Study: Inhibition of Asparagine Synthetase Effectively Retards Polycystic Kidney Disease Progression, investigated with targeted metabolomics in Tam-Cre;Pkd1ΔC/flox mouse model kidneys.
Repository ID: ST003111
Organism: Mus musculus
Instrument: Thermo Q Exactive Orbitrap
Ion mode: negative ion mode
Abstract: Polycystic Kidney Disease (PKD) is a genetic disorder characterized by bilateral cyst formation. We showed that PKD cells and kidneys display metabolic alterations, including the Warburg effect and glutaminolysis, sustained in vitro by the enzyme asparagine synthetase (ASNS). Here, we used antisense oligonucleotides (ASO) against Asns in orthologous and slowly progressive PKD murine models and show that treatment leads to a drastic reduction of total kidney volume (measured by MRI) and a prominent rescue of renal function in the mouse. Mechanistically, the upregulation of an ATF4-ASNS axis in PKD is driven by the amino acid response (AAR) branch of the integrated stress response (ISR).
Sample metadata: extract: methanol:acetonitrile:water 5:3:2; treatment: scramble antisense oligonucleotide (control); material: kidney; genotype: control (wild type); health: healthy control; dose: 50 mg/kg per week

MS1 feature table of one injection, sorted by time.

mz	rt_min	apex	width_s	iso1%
74.025	2.56	7.0e4	7	-
103.040	2.56	6.9e4	8	-
397.254	2.56	6.4e4	3	-
840.533	2.56	6.0e4	5	-
789.527	2.56	4.4e5	16	-
534.355	2.56	1.5e5	4	-
187.098	2.56	1.5e5	5	-
389.335	2.56	1.3e5	5	-
273.134	2.56	8.5e4	14	-
437.291	2.56	2.9e5	1	28
740.515	2.56	1.4e5	4	-
367.271	2.56	6.7e4	2	-
172.991	2.56	6.5e4	1	-
385.100	2.57	3.1e5	1	-
325.079	2.57	2.4e5	1	-
375.309	2.57	8.3e4	3	-
146.035	2.57	7.1e4	1	-
607.513	2.57	3.0e5	2	33
136.863	2.57	2.0e5	2	-
389.280	2.57	8.3e4	4	-
213.150	2.57	7.0e4	11	-
185.118	2.57	6.7e4	6	-
787.533	2.57	6.4e4	7	-
101.062	2.58	9.1e4	3	-
538.377	2.58	7.3e4	9	-
128.933	2.58	6.4e4	3	-
695.312	2.58	3.8e5	1	43
173.082	2.58	1.7e5	2	-
681.297	2.58	1.4e5	1	-
753.227	2.58	1.4e5	1	-
175.061	2.58	6.9e4	6	-
698.287	2.59	1.7e5	1	-
171.103	2.59	4.0e5	2	-
363.210	2.59	2.4e5	1	-
801.625	2.59	1.9e5	1	-
443.301	2.59	1.5e5	3	-
795.518	2.59	1.2e5	4	-
389.343	2.59	6.8e4	3	-
215.092	2.60	2.1e5	17	-
136.863	2.60	1.7e5	3	-
780.518	2.60	1.4e5	8	-
459.351	2.60	1.3e5	6	-
160.937	2.60	1.1e5	3	-
671.565	2.60	9.2e4	2	-
287.114	2.60	8.4e4	5	-
430.215	2.60	8.3e4	8	-
185.046	2.60	7.3e4	8	-
135.042	2.60	6.9e4	5	-
571.349	2.60	6.0e4	2	-
769.502	2.60	6.2e5	3	-
387.275	2.60	7.6e4	1	-
513.355	2.60	6.3e4	7	-
902.522	2.60	6.0e4	4	-
569.497	2.60	4.9e5	2	46
461.349	2.60	9.3e4	8	-
85.949	2.60	8.7e4	3	-
475.382	2.60	7.8e4	5	-
789.549	2.60	6.6e4	4	-
389.293	2.61	5.2e5	6	-
367.270	2.61	1.2e5	4	-
846.616	2.61	7.2e4	5	-
106.041	2.61	6.2e5	2	-
88.004	2.61	3.8e5	10	-
128.035	2.61	1.1e5	18	-
527.253	2.61	7.7e4	4	-
898.491	2.61	7.4e4	8	-
157.087	2.62	2.6e5	2	-
120.032	2.62	2.2e5	15	-
299.259	2.62	2.2e5	2	-
804.576	2.62	1.2e5	9	-
744.498	2.62	1.1e5	7	-
171.066	2.62	8.8e4	5	-
146.035	2.62	7.3e4	2	-
107.923	2.62	6.6e4	3	-
870.558	2.62	4.7e5	4	38
718.482	2.62	1.7e5	5	-
521.387	2.62	9.1e4	7	-
741.526	2.62	7.6e4	3	-
119.035	2.62	7.3e4	8	-
271.119	2.62	6.6e4	12	-
413.291	2.63	1.0e5	1	-
201.113	2.63	6.5e4	4	-
98.395	2.63	5.7e5	2	-
97.328	2.63	2.3e5	3	-
241.217	2.63	2.1e5	2	-
579.357	2.63	1.6e5	2	35
742.539	2.63	1.2e5	6	-
117.933	2.63	1.1e5	5	-
169.051	2.63	8.2e4	7	-
285.244	2.63	7.1e4	3	-
870.620	2.63	6.6e4	8	-
922.490	2.63	6.5e4	5	-
98.507	2.64	3.8e5	2	-
397.332	2.64	2.3e5	3	-
783.501	2.64	1.3e5	6	-
131.035	2.64	1.1e5	3	-
217.072	2.64	9.7e4	5	-
143.035	2.64	7.5e4	3	-
248.080	2.64	4.3e5	6	-
265.217	2.64	1.7e5	2	-
585.364	2.64	1.6e5	2	-
389.288	2.64	1.5e5	3	-
160.937	2.64	1.5e5	5	-
461.312	2.64	1.0e5	2	-
313.239	2.64	9.4e4	2	-
713.495	2.64	9.2e4	9	-
273.134	2.64	8.3e4	2	-
714.508	2.64	7.9e4	4	-
437.268	2.64	7.4e4	2	-
237.099	2.64	7.0e4	3	-
180.034	2.65	2.6e5	25	-
313.165	2.65	1.3e5	5	-
222.125	2.65	8.9e4	4	-
207.106	2.65	8.3e4	5	-
747.566	2.65	7.9e4	3	-
147.019	2.65	6.2e4	1	-
165.019	2.65	3.1e5	5	-
201.957	2.65	2.6e5	2	-
266.151	2.65	9.6e4	2	-
215.056	2.65	9.4e4	3	-
137.987	2.65	9.2e4	7	-
389.273	2.65	8.0e4	4	-
106.041	2.65	5.7e5	1	-
789.507	2.65	4.1e5	6	56
807.519	2.65	2.1e5	6	72
884.538	2.65	7.9e4	4	-
99.020	2.65	7.7e4	5	-
330.292	2.65	6.6e4	5	-
654.461	2.65	6.3e4	6	-
443.260	2.66	7.4e4	5	-
418.299	2.66	7.2e4	4	-
80.917	2.66	5.6e5	32	-
799.549	2.66	3.5e5	4	-
781.502	2.66	1.6e5	6	-
93.021	2.66	1.4e5	17	-
249.078	2.67	9.4e4	2	-
760.513	2.67	8.7e4	5	-
615.360	2.67	6.8e4	5	-
194.049	2.67	1.2e5	5	-
212.002	2.67	8.3e4	5	-
789.548	2.67	7.8e4	15	-
790.539	2.68	5.6e5	6	-
312.172	2.68	3.1e5	12	-
512.290	2.68	9.0e4	4	-
669.299	2.68	7.6e4	7	-
763.491	2.68	7.1e4	8	-
277.184	2.68	6.2e4	3	-
339.209	2.68	3.9e5	2	30
221.390	2.68	2.4e5	4	-
800.553	2.68	1.8e5	4	-
152.002	2.68	1.4e5	5	-
221.386	2.68	8.2e4	4	-
98.729	2.68	7.7e4	3	-
146.035	2.68	7.4e4	5	-
118.933	2.69	6.9e5	39	-
777.625	2.69	1.4e5	2	-
217.854	2.69	1.3e5	4	-
95.952	2.69	7.6e4	4	-
221.637	2.69	7.1e4	3	-
138.971	2.69	6.1e4	6	-
265.148	2.69	6.7e5	38	-
159.939	2.69	5.2e5	23	-
98.618	2.69	5.2e5	4	-
99.926	2.69	3.5e5	15	-
701.594	2.69	3.3e5	17	-
719.487	2.69	3.2e5	2	38
702.597	2.69	2.5e5	2	-
293.179	2.69	1.4e5	8	-
221.640	2.69	1.3e5	4	-
323.190	2.69	1.2e5	2	-
367.269	2.69	1.0e5	5	-
847.534	2.69	8.9e4	4	-
591.321	2.69	8.7e4	5	-
768.517	2.69	7.8e4	6	-
808.548	2.69	6.3e4	2	-
236.096	2.69	3.7e5	17	-
791.543	2.69	3.5e5	3	19
136.863	2.69	2.0e5	5	-
196.029	2.69	1.0e5	12	-
611.329	2.69	1.0e5	15	-
723.497	2.69	9.5e4	8	-
890.565	2.69	8.8e4	5	-
261.985	2.69	8.1e4	4	-
200.986	2.69	7.0e4	8	-
719.467	2.69	6.4e4	4	-
88.004	2.70	5.1e5	21	-
94.981	2.70	2.8e5	8	-
465.084	2.70	1.9e5	1	-
744.526	2.70	9.3e4	2	-
202.076	2.70	8.2e4	3	-
84.009	2.70	7.9e4	5	-
761.534	2.70	7.3e4	3	-
143.035	2.70	7.1e4	5	-
99.009	2.70	6.0e4	3	-
429.108	2.70	4.4e5	2	23
912.569	2.70	2.3e5	6	43
97.328	2.70	1.7e5	2	-
129.019	2.70	1.6e5	2	-
713.494	2.70	9.8e4	2	-
96.009	2.70	8.2e4	4	-
185.118	2.70	8.1e4	6	-
467.081	2.70	6.8e4	1	-
189.040	2.70	6.4e4	6	-
854.592	2.70	6.2e4	2	-
704.569	2.71	1.1e5	11	-
309.174	2.71	1.0e5	17	-
116.035	2.71	7.2e4	3	-
329.249	2.71	4.9e5	2	29
169.087	2.71	6.3e4	2	-
165.041	2.72	7.1e4	2	-
85.030	2.72	6.4e4	5	-
72.993	2.73	1.1e5	10	-
509.261	2.73	9.1e4	5	-
119.035	2.73	7.6e4	19	-
74.025	2.73	7.5e4	14	-
160.937	2.73	1.3e5	2	-
714.508	2.73	8.3e4	17	-
237.099	2.73	6.8e4	5	-
389.343	2.73	6.2e4	3	-
389.292	2.74	3.6e5	4	15
457.317	2.74	3.1e5	2	32
297.244	2.74	2.4e5	2	26
203.056	2.74	7.8e4	9	-
136.863	2.74	1.5e5	2	-
301.217	2.74	1.4e5	2	-
389.335	2.74	1.1e5	3	-
726.501	2.74	7.1e4	3	-
724.485	2.74	6.8e4	5	-
112.988	2.74	1.2e5	2	-
631.513	2.74	7.1e4	2	-
213.150	2.74	7.0e4	23	-
335.221	2.74	6.8e4	2	-
173.046	2.75	6.5e5	45	-
727.610	2.75	6.1e5	1	53
429.213	2.75	3.9e5	2	-
415.325	2.75	2.6e5	1	-
349.205	2.75	2.6e5	2	-
507.442	2.75	1.9e5	1	-
751.548	2.75	1.6e5	10	-
248.582	2.75	1.6e5	2	-
474.388	2.75	1.6e5	4	-
199.061	2.75	1.3e5	3	-
369.301	2.75	1.2e5	2	-
559.422	2.75	1.2e5	1	-
299.223	2.75	1.1e5	2	-
486.273	2.75	9.4e4	3	-
611.544	2.75	9.4e4	1	-
221.082	2.75	9.2e4	9	-
922.491	2.75	8.9e4	15	-
313.238	2.75	8.3e4	5	-
843.539	2.75	7.7e4	2	-
723.479	2.75	7.1e4	7	-
838.561	2.75	7.0e4	5	-
133.992	2.75	6.6e4	14	-
771.518	2.75	5.9e5	4	64
818.592	2.75	2.9e5	16	57
841.579	2.75	2.9e5	20	-
339.327	2.75	2.4e5	5	-
868.607	2.75	2.3e5	7	-
97.328	2.75	2.2e5	2	-
786.529	2.75	2.1e5	2	34
375.277	2.75	1.5e5	2	-
255.088	2.75	1.4e5	3	-
273.134	2.75	9.9e4	5	-
597.368	2.75	9.7e4	5	-
391.289	2.75	9.1e4	8	-
85.057	2.75	9.0e4	5	-
521.387	2.75	8.9e4	6	-
923.492	2.75	8.6e4	1	-
476.278	2.75	8.3e4	5	-
395.293	2.75	7.7e4	7	-
551.363	2.75	7.4e4	16	-
461.349	2.75	7.0e4	13	-
902.522	2.75	7.0e4	4	-
899.493	2.75	6.7e4	5	-
243.124	2.75	6.7e4	10	-
405.286	2.75	6.4e4	5	-
661.490	2.75	6.3e4	2	-
739.511	2.76	6.4e5	23	-
864.577	2.76	5.0e5	20	-
594.376	2.76	1.8e5	2	35
736.492	2.76	1.7e5	10	-
365.247	2.76	1.3e5	1	-
742.539	2.76	1.2e5	3	-
831.595	2.76	1.1e5	6	-
123.902	2.76	1.1e5	2	-
287.114	2.76	9.5e4	6	-
612.386	2.76	8.7e4	10	-
389.282	2.76	8.4e4	7	-
453.395	2.76	7.2e4	2	-
285.098	2.76	7.1e4	3	-
812.537	2.76	1.8e5	4	-
136.863	2.76	1.7e5	3	-
579.357	2.76	1.6e5	4	-
168.989	2.76	8.7e4	9	-
160.937	2.77	1.2e5	4	-
367.272	2.77	9.0e4	2	-
97.328	2.77	2.1e5	2	-
513.355	2.77	7.4e4	2	-
113.061	2.77	6.5e4	2	-
411.348	2.78	1.3e5	2	33
315.210	2.78	1.0e5	1	-
713.996	2.78	9.0e4	5	-
329.249	2.78	3.6e5	2	27
465.307	2.78	2.4e5	17	-
820.563	2.78	8.7e4	5	-
389.325	2.78	4.4e5	10	-
753.626	2.78	2.4e5	2	58
215.092	2.78	1.9e5	31	-
375.221	2.78	1.6e5	1	-
112.988	2.78	1.3e5	3	-
67.726	2.78	1.2e5	1	-
117.056	2.78	1.1e5	8	-
585.437	2.78	6.9e4	1	-
113.989	2.78	6.4e4	2	-
419.320	2.78	6.3e4	4	-
389.296	2.79	4.2e5	2	-
845.611	2.79	2.5e5	22	-
826.561	2.79	2.1e5	11	-
451.291	2.79	1.2e5	7	-
613.396	2.79	1.1e5	2	-
659.544	2.79	8.7e4	1	-
277.184	2.79	6.6e4	3	-
852.574	2.79	6.6e4	17	-
865.580	2.79	2.7e5	15	-
389.331	2.79	1.9e5	5	-
830.592	2.79	1.7e5	12	-
737.496	2.79	1.0e5	6	-
297.244	2.79	7.4e4	2	-
389.340	2.79	7.2e4	2	-
678.450	2.79	6.4e4	2	-
450.297	2.80	1.3e5	5	-
313.079	2.80	9.6e4	3	-
809.517	2.80	8.6e4	7	-
471.333	2.80	7.1e4	5	-
743.543	2.80	6.6e4	6	-
239.060	2.80	3.0e5	2	-
715.610	2.80	1.8e5	2	51
223.028	2.80	1.1e5	4	-
415.307	2.80	9.1e4	1	-
724.484	2.80	8.6e4	3	71
299.259	2.81	2.9e5	2	17
136.863	2.81	1.5e5	1	-
173.082	2.81	8.2e4	21	-
469.293	2.81	7.5e4	4	-
449.294	2.81	4.0e5	22	-
535.403	2.81	2.5e5	21	-
617.482	2.81	2.0e5	19	-
464.315	2.81	1.2e5	13	-
747.566	2.81	1.1e5	9	-
827.564	2.81	9.0e4	8	-
185.046	2.81	6.8e4	1	-
473.385	2.82	5.2e5	21	-
844.607	2.82	5.0e5	20	-
520.394	2.82	3.2e5	22	20
761.581	2.82	3.1e5	16	-
97.328	2.82	2.2e5	16	-
788.545	2.82	1.4e5	6	-
459.351	2.82	1.1e5	7	-
783.501	2.82	1.1e5	7	-
328.232	2.82	9.6e4	3	-
687.578	2.82	8.5e4	8	-
791.522	2.82	8.2e4	8	-
151.040	2.82	7.7e4	8	-
199.098	2.82	7.2e4	18	-
289.129	2.82	7.1e4	11	-
325.079	2.82	1.5e5	6	-
269.212	2.82	6.2e4	5	-
141.017	2.83	3.5e5	21	-
160.937	2.83	1.0e5	1	-
103.040	2.83	7.6e4	21	-
892.607	2.83	7.2e4	21	-
538.387	2.83	6.7e4	2	-
740.525	2.83	6.5e5	7	46
136.863	2.83	1.8e5	1	-
259.119	2.83	1.2e5	7	-
365.343	2.83	9.2e4	8	-
135.043	2.83	6.2e4	3	-
365.247	2.84	3.6e5	2	22
869.610	2.84	1.1e5	9	-
433.333	2.84	8.2e4	2	-
135.971	2.84	6.2e4	5	-
375.276	2.84	1.9e5	2	-
171.066	2.85	7.3e4	21	-
403.325	2.85	3.5e5	4	26
175.061	2.85	7.5e4	7	-
174.049	2.85	6.5e4	7	-
609.528	2.86	4.4e5	2	42
863.556	2.86	3.4e5	5	-
715.610	2.86	2.3e5	2	48
337.205	2.86	1.8e5	2	-
635.544	2.86	9.8e4	2	-
618.485	2.86	8.8e4	2	-
305.249	2.86	5.3e5	2	21
136.863	2.86	1.3e5	4	-
547.422	2.86	1.0e5	6	-
375.277	2.86	9.7e4	3	-
846.616	2.86	9.4e4	11	-
418.299	2.86	8.3e4	8	-
126.936	2.87	7.4e4	34	-
